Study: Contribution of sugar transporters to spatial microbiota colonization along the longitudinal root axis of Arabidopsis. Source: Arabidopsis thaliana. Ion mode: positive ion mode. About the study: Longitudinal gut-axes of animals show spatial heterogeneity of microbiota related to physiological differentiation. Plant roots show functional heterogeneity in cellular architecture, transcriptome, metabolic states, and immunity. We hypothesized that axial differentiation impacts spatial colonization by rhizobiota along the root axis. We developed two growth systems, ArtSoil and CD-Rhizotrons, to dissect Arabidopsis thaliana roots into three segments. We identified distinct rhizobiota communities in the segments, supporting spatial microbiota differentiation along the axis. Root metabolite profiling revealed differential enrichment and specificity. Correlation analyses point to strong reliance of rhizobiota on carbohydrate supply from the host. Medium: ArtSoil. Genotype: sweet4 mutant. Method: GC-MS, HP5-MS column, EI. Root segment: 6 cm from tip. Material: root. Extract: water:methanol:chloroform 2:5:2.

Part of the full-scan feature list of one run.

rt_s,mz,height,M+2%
1198,61.0,2.9e3,-
1198,414.1,2.8e3,-
1198,125.0,2.7e3,-
1198,533.0,2.6e3,-
1198,477.0,2.6e3,27
1198,405.1,2.5e3,-
1198,310.2,2.4e3,-
1198,140.0,2.4e3,-
1198,505.2,1.8e4,16
1198,325.0,1.6e4,-
1198,339.0,1.1e4,-
1198,461.0,8.6e3,-
1198,417.1,7.8e3,17
1198,577.2,5.9e3,-
1198,413.1,5.8e3,-
1198,459.0,5.5e3,-
1198,167.0,5.2e3,-
1198,535.0,4.9e3,-
1198,340.0,4.4e3,-
1198,385.0,4.2e3,-
1198,377.2,3.3e3,-
1198,487.1,3.1e3,-
1198,182.0,2.9e3,-
1198,579.2,2.9e3,24
1198,491.1,2.8e3,23
1198,473.0,2.8e3,-
1198,563.1,2.6e3,-
1198,443.1,2.4e3,-
1198,263.1,5.7e3,-
1198,84.1,3.2e3,-
1198,112.1,7.6e3,-
1198,70.1,6.9e3,-
1198,261.1,6.9e3,-
1198,270.1,5.9e3,-
1199,197.0,1.5e4,-
1200,284.1,8.2e3,-
1201,239.2,2.0e4,-
1201,201.1,1.1e4,-
1201,313.3,7.1e3,-
1201,213.1,5.0e3,-
